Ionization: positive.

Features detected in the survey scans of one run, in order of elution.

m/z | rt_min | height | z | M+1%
181.926 | 12.50 | 1.5e1 | - | -
187.928 | 12.50 | 1.5e1 | - | -
147.931 | 12.50 | 9.8e0 | - | -
219.993 | 12.52 | 1.0e1 | - | -
124.966 | 12.52 | 8.7e0 | - | -
159.968 | 12.52 | 7.1e0 | - | -
447.021 | 12.52 | 4.1e0 | - | -
126.971 | 12.52 | 3.0e0 | - | -
276.054 | 12.53 | 1.8e1 | - | -
156.987 | 12.53 | 9.1e0 | - | -
297.086 | 12.57 | 2.0e1 | - | -
142.991 | 12.57 | 1.9e1 | - | -
128.031 | 12.57 | 7.9e0 | - | -
100.074 | 12.58 | 5.0e0 | - | -
247.875 | 12.58 | 3.0e0 | - | -
111.518 | 12.60 | 1.7e1 | - | -
100.115 | 12.60 | 7.1e0 | - | -
424.364 | 12.60 | 6.2e0 | - | -
135.971 | 12.62 | 1.6e1 | - | -
109.973 | 12.62 | 8.1e0 | - | -
109.511 | 12.62 | 4.1e0 | - | -
468.379 | 12.62 | 4.1e0 | - | -
108.520 | 12.63 | 9.1e0 | - | -
108.961 | 12.63 | 7.1e0 | - | -
314.902 | 12.63 | 4.1e0 | - | -
100.960 | 12.67 | 1.8e1 | - | -
158.961 | 12.69 | 1.3e1 | - | -
250.862 | 12.70 | 1.5e1 | - | -
149.024 | 12.70 | 1.2e1 | - | -
147.952 | 12.70 | 1.1e1 | - | -
189.927 | 12.70 | 8.1e0 | - | -
109.513 | 12.70 | 7.1e0 | - | -
185.924 | 12.72 | 1.1e1 | - | -
101.098 | 12.74 | 4.9e0 | - | -
111.969 | 12.74 | 4.1e0 | - | -
484.383 | 12.75 | 8.1e0 | - | -
184.923 | 12.75 | 8.1e0 | - | -
181.924 | 12.77 | 1.3e1 | - | -
103.960 | 12.77 | 1.0e1 | - | -
147.930 | 12.79 | 7.1e0 | - | -
